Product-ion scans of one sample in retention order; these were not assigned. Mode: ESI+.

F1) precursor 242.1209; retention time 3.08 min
106.0657 999
78.9827 235
41.0377 215
106.1149 203
93.0621 200
41.0504 182
67.0396 114
150.0532 102
167.0381 101
62.9874 92
168.0612 91
47.9066 80
57.9722 75
43.9370 74
79.0224 69
50.9554 68
103.0755 63
94.0558 63
84.9983 62
79.0631 62

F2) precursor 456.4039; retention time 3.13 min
85.0260 999
380.0042 133
57.0327 107
60.0771 80
425.9364 40
57.0733 38
134.1007 37
60.0929 37
397.3224 34
239.2447 34
116.1004 33
385.1610 33
341.3047 32
453.4807 31
295.0797 30
140.9344 30
322.1788 30
155.8412 30
280.1755 30
330.3526 30
350.0909 29

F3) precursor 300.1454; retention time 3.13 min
106.0657 999
57.0667 341
162.0872 289
300.1452 166
45.0317 123
106.1044 109
110.0357 68
265.9105 62
180.9376 58
156.1210 58
231.0174 50
254.9733 49

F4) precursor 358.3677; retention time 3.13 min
70.0638 999
55.0561 870
238.9926 484
67.0514 467
232.0417 405
134.0891 285
207.0659 243
104.9735 174
100.0360 161
232.8546 160
347.7632 146
339.6888 144
303.7969 144

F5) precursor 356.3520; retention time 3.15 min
102.0925 999
88.0725 285
106.0869 258
45.0325 185
106.1199 178
70.0610 166
90.9725 144
102.1250 143
112.9423 129
161.1093 126
88.8652 117
325.3624 110
302.7476 106
228.0396 105
326.3163 101
49.9316 101
204.0877 100
56.9048 95
312.2859 94
212.8036 93
105.0681 93
337.8410 92

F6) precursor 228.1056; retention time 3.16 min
106.0600 999
54.0324 696
106.0878 286
166.0286 261
184.0405 176
186.0493 167
108.0617 138
108.0863 110
213.2186 109
179.8408 103
158.1586 103
160.2102 101
181.8601 100
134.0837 97
180.9061 93
186.1353 93
157.9931 92
60.0104 92

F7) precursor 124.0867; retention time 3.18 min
42.0324 999
69.8002 232
104.4798 170
71.8074 170
61.1860 121
52.0892 120
78.0388 117
59.1058 112
67.7849 111

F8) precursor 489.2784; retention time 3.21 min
421.2907 999
90.9787 350
422.3030 104
57.0375 84
135.1139 55
137.0801 43
282.2754 43
466.5539 42
185.1878 40
243.8329 38
425.7349 35
116.0447 32
422.0096 32
306.8481 30
485.8930 30
274.2553 30
204.2022 29
206.8787 29
208.0205 29
347.9669 29
119.9958 28
450.4783 28

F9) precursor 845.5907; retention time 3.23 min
330.1777 999
353.1541 663
73.9886 529
490.6790 386
684.5197 383
404.7032 356
238.9264 346
305.7245 346
145.9694 343
378.0898 339
475.1074 339
416.0211 336
458.9755 336
270.1246 334
299.3481 330
755.7052 327
784.9833 327
353.7132 326
334.9124 326
189.1885 323
99.0765 308
269.0376 304

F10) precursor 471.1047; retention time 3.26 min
172.1168 999
469.3283 411
57.0755 338
116.0530 326
277.1577 190
436.6772 145
146.1516 113
69.0681 112
104.0576 106
331.8918 105
425.7712 105
118.0084 99
163.8737 98
244.0845 97
223.7796 97
138.0314 91
288.8866 91
441.8262 91
262.2796 90

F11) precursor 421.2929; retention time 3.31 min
59.0583 999
87.0440 346
170.0055 312
382.1566 309
366.6520 271
176.8417 251
295.2384 241
341.3445 231
396.9285 230
209.0160 230
291.9795 230
92.0668 222
89.0635 222
224.1646 222
211.2685 221
41.9273 214

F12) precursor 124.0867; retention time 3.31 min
42.0343 999
83.0556 275
93.9221 210
45.0328 105
97.0375 98
59.9924 95
116.1295 88
66.0237 87

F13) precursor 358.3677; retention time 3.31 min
358.3630 999
106.0897 386
69.0671 323
114.0981 208
114.1154 174
41.0390 150
324.7907 140
88.0770 134
298.1662 96
327.1468 87
69.0989 81
339.1074 80
264.1430 80

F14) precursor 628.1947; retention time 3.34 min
355.0663 999
429.0908 260
356.0634 251
371.0969 215
281.0511 186
223.0651 149
341.0181 135
532.1039 127
371.1287 121
267.0355 103
266.9929 88
73.0489 84
375.7057 64
355.2234 62
357.0629 51
379.1534 48
445.1101 48
265.0191 45
443.7402 33
298.0970 33
355.7033 31
337.9242 31

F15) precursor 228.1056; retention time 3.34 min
106.0637 999
93.0604 204
119.0568 185
94.0575 146
148.1138 128
106.1245 90
40.9665 88
119.1468 80
55.0531 75
148.0224 67
156.8616 66
40.9840 60
94.0780 60
118.0705 51
221.9608 49
94.0261 47
187.1633 46

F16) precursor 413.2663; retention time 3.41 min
88.8856 999
67.0519 314
88.9102 242
347.3164 229
265.1523 228
50.0574 138
146.9779 132
389.2655 123
101.9008 119
296.1458 112
133.0874 112
267.7123 110
355.6926 110

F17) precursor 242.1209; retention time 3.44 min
106.0694 999
89.0021 959
225.1641 488
79.0021 264
42.0347 222
125.8988 139
92.0464 138
148.0880 120
93.0545 119
155.9200 119
161.0543 118
89.0401 117

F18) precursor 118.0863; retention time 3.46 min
58.0665 999
42.0320 206
71.0584 99
48.9821 85

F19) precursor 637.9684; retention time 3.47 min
80.0530 999
89.0582 789
85.0994 584
133.0831 443
117.0900 378
416.7047 257
543.4832 254
87.0442 228
594.6378 208
89.0874 207
134.0900 189
636.2412 180
73.0364 177
330.8643 174
385.3707 174
493.3897 173
113.1285 171
155.1765 160
88.0441 150
87.0642 142
78.0651 141
296.7200 134

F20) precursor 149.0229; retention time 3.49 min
65.0414 999
93.0291 192
93.0504 99
147.0204 81

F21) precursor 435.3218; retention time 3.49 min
45.0452 999
149.0232 173
114.0426 123
363.3604 95
149.1174 88
82.0688 87
385.3979 63
298.1675 60
71.0263 60
47.0004 59
81.9336 58
276.9543 58
44.9306 58
110.9426 57
183.7842 56
361.1517 54
167.0766 53
152.8866 50
308.3696 49

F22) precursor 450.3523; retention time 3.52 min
59.0623 999
60.0794 580
393.2196 500
123.0411 206
149.0195 175
112.1367 143
71.0882 127
270.1425 119
412.7624 112
390.2281 111
289.9999 106
258.1650 105
119.9321 104
281.0514 103
87.9631 103
155.8486 103
181.1680 100
423.6711 100
99.0622 98
232.1189 98
163.9691 97
359.4395 97

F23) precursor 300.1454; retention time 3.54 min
106.0637 999
93.0549 583
78.0332 311
208.0604 205
93.0935 104
300.1415 101
187.9032 83
248.1035 77
111.0324 76
110.9018 71
282.1651 66
107.1448 63
77.9815 63

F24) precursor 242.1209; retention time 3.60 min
106.0639 999
93.0591 330
92.0593 88
150.9080 56
223.1811 54
208.8750 51
215.7466 51
54.0307 50
205.9866 47
151.1160 46

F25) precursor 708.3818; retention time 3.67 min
88.0760 999
88.1053 171
703.0084 121
599.7584 117
437.4680 71
515.3622 71
632.9556 70
272.8969 64
89.0780 62
425.8543 60
498.3564 57
634.0154 55
365.8377 55
261.7191 54
553.4941 54
305.2873 54
496.7164 53
453.6557 53
115.9336 53
88.9517 53
622.3672 53
706.3421 51

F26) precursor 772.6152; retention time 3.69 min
46.0688 999
99.1136 438
133.0814 398
117.0842 361
45.0330 358
97.9049 258
528.4966 248
506.7021 201
487.0382 182
369.6613 163
551.6630 162
529.9451 160
320.3357 158
467.2966 158
369.7504 154
457.9562 149
86.9958 149
303.3238 146
690.8715 145
291.7642 145
678.6998 142
355.8222 141

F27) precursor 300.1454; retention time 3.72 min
106.0662 999
108.9770 311
93.0558 236
77.0377 215
106.9665 139
106.9908 83
80.0439 80
109.0228 80
241.7836 69
54.9680 65
287.9478 63
129.9794 60
292.1078 60
217.8189 60
69.9157 56

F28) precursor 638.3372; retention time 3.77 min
621.3113 999
509.1812 857
565.2485 487
335.1741 471
565.3019 285
279.1133 263
271.2081 231
243.1721 197
223.0608 191
453.1133 172
239.9525 159
523.9256 142
87.0537 138
622.2950 132
215.1475 128
271.7992 112
509.2508 108
334.3981 98
397.0688 93
335.2497 80
271.3184 74
241.1886 73

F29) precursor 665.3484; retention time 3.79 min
45.0441 999
116.0522 139
468.0984 92
218.1693 81
283.8128 77
625.0493 75
131.9577 75
298.8115 74
421.0222 71
551.6031 70
601.2681 69
343.7688 69
424.0787 66
252.8398 65
275.0446 65
210.9119 64
377.1762 64
476.0047 64
599.2977 64
453.2363 64
619.5181 64
176.7881 64

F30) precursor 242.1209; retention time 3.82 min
106.0649 999
93.0597 598
181.9814 168
92.0545 140
227.0536 133
168.0620 115
104.9825 108
132.9832 101
106.1125 99
163.0214 98
129.1553 97
100.1284 97
164.9612 97
194.9439 90

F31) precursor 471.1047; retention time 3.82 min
59.9911 999
116.0480 386
45.0350 220
54.0560 172
181.1147 126
172.1661 124
172.1091 118
453.3466 107
284.8440 107
186.0710 103
314.6768 102
272.0058 98
396.1971 98
405.3488 93
336.0384 92
74.9552 89
176.8877 89
336.1856 89
195.8915 89
352.4069 89
384.1362 89
458.4981 89

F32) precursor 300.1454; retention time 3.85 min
106.0642 999
93.0562 358
91.0549 68
78.0298 68
234.9909 57
253.7359 54
281.1873 52
147.8577 51
265.1622 50
280.8255 50
97.1233 50

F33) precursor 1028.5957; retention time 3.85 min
1028.5924 999
233.8362 23
580.4439 17
907.5574 13
533.6738 13
608.0345 12
680.4691 11
783.2065 11
615.6216 10
619.9477 10
401.9234 9
376.3294 9
887.3716 9
223.0152 9
339.3247 9
954.8806 8
830.1976 8
862.9025 8
244.8210 8
592.3158 8
786.4491 8
652.0908 8

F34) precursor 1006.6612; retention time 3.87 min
709.3173 999
765.3801 898
803.4377 573
635.2596 484
599.3282 448
1006.6517 333
415.1687 307
653.2519 295
675.3460 294
691.3074 279
267.1168 268
712.4794 244
655.3790 236
747.3700 228
731.3967 228
766.3780 197
656.8175 192
525.2418 188
698.4664 179
710.3110 178
788.4405 174
821.4835 155

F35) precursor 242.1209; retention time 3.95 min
106.0658 999
182.0664 307
242.1204 297
77.0355 218
93.0543 138
168.0397 135
106.0953 110
182.1350 86
151.0173 86
88.9571 80
188.0125 70
161.8285 69
49.9842 68
136.8861 63
177.1247 62
168.0844 62

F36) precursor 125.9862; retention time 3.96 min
40.9707 999
80.9919 177
40.9997 116
54.0341 83

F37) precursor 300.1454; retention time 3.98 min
106.0684 999
93.0623 296
282.1418 217
80.0465 173
107.0678 169
102.8482 122
269.3316 99
79.0680 98
59.0295 94
56.0249 82
204.8928 81
96.1235 79
294.2518 76
71.9524 72
234.2676 71
268.0635 69
214.0499 68
181.9578 66

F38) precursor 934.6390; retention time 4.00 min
693.3582 999
527.3017 821
471.2336 741
749.4283 715
731.4197 498
637.2976 466
581.2304 431
675.3459 381
934.6349 305
619.2838 267
415.1732 252
583.3643 218
563.2325 213
528.3022 190
639.4077 181
750.4301 144
899.6164 128
805.4843 126
638.2997 117
582.2394 110
694.3663 107
732.4223 68

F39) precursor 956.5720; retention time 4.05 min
956.5670 999
347.0360 54
946.6558 41
362.9666 40
939.4674 38
371.0991 38
462.1831 35
755.1010 35
864.2346 33
392.7062 33
259.8204 31
218.1074 31
462.0622 30
121.1376 30
865.9244 28
78.0757 28
216.8734 28
605.0016 28
835.1861 27
180.9135 27
565.9171 26
806.8586 26

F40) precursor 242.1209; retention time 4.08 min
93.0561 999
106.0710 485
168.0489 406
66.0419 127
77.0552 113
66.0703 105
215.8238 80
170.9262 76
166.8145 59
128.1597 59
95.9819 56
165.7909 51

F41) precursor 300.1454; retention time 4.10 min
106.0637 999
45.0338 536
300.1422 525
121.1059 306
106.0963 193
79.0458 188
67.0420 146
77.0333 146
163.0093 104
232.7933 97
77.0582 89
291.9076 84
97.9619 83

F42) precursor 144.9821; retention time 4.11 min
62.9298 999
103.9571 239
103.9760 132
132.0105 90
65.9483 75
136.8790 74
64.8848 69

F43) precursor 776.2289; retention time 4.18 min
355.0665 999
281.0528 534
341.0137 460
429.0880 425
371.0940 385
223.0557 255
134.8256 242
445.1159 214
342.0084 174
731.8317 173
134.8588 147
297.0746 146
415.0308 103
184.0748 86
503.1365 83
618.8890 81
429.1436 81
418.8415 81
467.1145 81
733.6578 75
198.8936 75
352.6616 75

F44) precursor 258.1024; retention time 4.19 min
93.0558 999
106.0631 548
58.0701 109
93.1060 84
41.9645 65
106.1363 65
220.0543 62
186.0558 61
158.1729 53
188.0048 53
129.8743 48
62.0791 47
183.8070 47
215.0383 47
67.0400 42

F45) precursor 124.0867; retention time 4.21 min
42.0330 999
64.0693 318
53.0368 293
118.8493 142

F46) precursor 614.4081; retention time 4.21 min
614.4061 999
235.0915 364
371.2199 241
56.0550 112
110.9415 111
52.9218 110
479.9605 101
277.7867 101
338.7285 101
361.0631 101
282.9517 100
58.9589 96
421.4788 93
196.1164 92
502.0944 92
605.9814 91
480.9048 91
507.6831 91
585.4012 91

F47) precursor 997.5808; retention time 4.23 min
997.5805 999
121.1476 166
877.8146 118
531.8966 91
784.7902 76
564.6223 67
820.7888 65
707.7678 61
715.9211 61
193.2473 57
534.5411 54
456.8635 53
632.1908 51
258.2943 50
754.5766 50
948.8546 50
877.8712 48
505.3163 47
418.4891 46
778.8641 46
474.7899 46
838.3923 46

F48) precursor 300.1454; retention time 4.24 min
106.0642 999
66.0444 542
106.9533 381
93.0529 344
109.9755 281
92.0467 223
89.0615 176
48.9488 155
275.7798 155
89.0937 133
158.8969 118
43.0392 108
80.0930 107
221.1802 106
282.9426 99
294.9221 98
54.9848 98
166.1683 97

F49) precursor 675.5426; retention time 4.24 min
184.0711 999
139.0049 83
421.7967 47
566.1740 40
617.2042 37
661.3641 37
199.1126 35
290.7639 34
128.1649 34
181.1918 34
667.6719 34
596.4045 34
314.0818 33
184.1560 32
572.9738 31
612.4043 31
576.1819 31
143.8831 28
287.1219 28
607.8923 28
573.0837 28
276.2092 28

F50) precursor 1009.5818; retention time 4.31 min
1009.5764 999
443.8683 136
181.0691 108
344.0905 95
585.3311 89
889.2019 89
586.5549 89
977.8242 88
794.9536 85
650.1982 83
374.1920 83
435.4732 82
793.8559 79
579.5653 78
732.2428 77
396.9285 76
515.7651 76
334.8750 76
558.2734 75
745.9065 75
46.9216 75
928.6495 75

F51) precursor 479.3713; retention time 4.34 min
479.3701 999
257.2096 209
83.0815 125
253.8832 113
57.0740 112
376.3145 87
279.1937 79
201.1846 77
83.1015 66
226.1976 57
109.0978 47
449.1705 40
342.7043 39
257.2592 37
204.1859 37
193.0398 36
457.6747 36
238.0465 36
45.0520 33
346.1162 33
265.0217 33

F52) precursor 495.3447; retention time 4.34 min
281.2914 999
405.4314 509
447.4051 338
312.7535 333
361.2871 300
445.9920 259
351.2544 250
469.5103 244
451.3675 244
493.2994 237
379.0746 230
67.9270 224
205.0243 224
475.1030 224
327.7415 214
124.8374 210
432.0160 210
57.0179 208
453.6525 207
52.9466 207
447.9932 206

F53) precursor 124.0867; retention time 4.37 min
42.0340 999
107.0586 375
124.0897 206
63.0465 101
101.9879 98
56.0852 83

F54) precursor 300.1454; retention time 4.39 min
106.0634 999
93.0602 503
80.0476 413
282.1233 339
242.0858 221
106.0253 185
186.7865 111
106.1415 110
180.0727 110
232.0408 103
179.1028 103
226.7771 103
95.1153 95
55.0709 86
236.2606 84
122.9072 83
180.8985 81
93.0899 77
199.9405 74

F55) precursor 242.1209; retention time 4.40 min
106.0649 999
66.0421 651
62.9941 190
67.0679 129
129.9875 107
168.0511 99
80.0457 93
69.0297 85
166.1168 84
126.9907 83
115.8873 75
136.8260 70

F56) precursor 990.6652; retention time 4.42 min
637.2682 999
990.6564 567
471.2015 473
775.7866 441
583.3203 437
749.3932 436
619.3052 307
604.7526 294
637.7169 258
527.2783 239
194.1574 231
638.3015 218
697.3828 169
563.2222 165
639.4091 155
637.3855 138
568.7739 137
640.7026 130
584.3152 122
636.8228 121
803.6489 121
876.5893 114

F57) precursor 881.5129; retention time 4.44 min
283.0182 999
881.5109 844
599.4999 228
621.4767 207
827.9774 90
415.2182 71
688.5377 61
429.2874 61
283.0885 60
622.4897 49
184.0796 43
90.9741 40
499.4949 38
313.2796 36
621.5837 35
599.7333 33
639.4475 31
577.2596 31
120.9669 29
201.2286 28
599.5827 27
513.9146 26

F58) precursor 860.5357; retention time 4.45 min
600.5032 999
599.5090 345
313.2716 218
314.2689 195
117.0712 87
600.6262 82
270.2398 75
393.2225 73
601.4963 70
313.3239 69
275.9419 53
600.8495 49
600.6762 44
240.2410 40
189.1591 39
67.0515 38
119.0910 37
301.2293 36
221.1326 36
860.5333 35
603.4247 33
311.1689 31

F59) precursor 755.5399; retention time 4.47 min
184.0716 999
185.0784 194
755.5391 153
184.1162 137
572.4760 85
705.5833 36
124.9973 34
706.8626 25
495.3519 21
184.1741 20
86.0960 18
182.8891 16
508.6794 14
443.0610 14
420.3492 14
360.7680 13
451.0148 13
75.8730 13
208.8417 13
257.0033 13
458.7927 13

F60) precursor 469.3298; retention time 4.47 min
469.3267 999
189.0172 300
309.1441 216
287.1823 197
397.0088 98
162.8748 97
71.0876 94
114.8595 80
355.3343 80
226.0937 73
173.9130 73
107.1317 70
243.2680 68
256.0464 68
370.0258 68
406.9477 67

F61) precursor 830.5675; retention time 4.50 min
184.0704 999
184.0943 601
454.4674 95
86.0960 89
785.9193 52
245.0908 44
810.4860 44
594.1618 43
783.6475 43
86.0556 41
673.6965 40
165.1622 37
418.6889 37
52.9131 37
628.0279 36
319.3757 35
547.7916 34
375.7350 33
360.7372 31
736.4613 31
182.8428 31
330.8356 31

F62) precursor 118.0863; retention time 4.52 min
58.0662 999
43.0414 583
43.0584 224
80.0264 142

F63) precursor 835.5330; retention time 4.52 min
575.5016 999
217.1851 157
95.0870 121
313.2910 115
804.0408 114
404.8332 93
184.0936 90
589.1334 90
71.0880 85
687.4388 85
811.0106 80
557.6243 72
585.9390 70
575.6960 70
770.3430 70
718.2103 63
729.0936 61
366.2792 60
778.7067 59
526.3861 57
673.9810 56
653.9227 56

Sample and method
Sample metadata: run type: pooled QC; method: Q-TOF LC-MS/MS positive mode
Project: Metabolomics Workbench ST000331 - GNPS - Effects of Zinc on GI tract metabolites (Part 2: Prostate)
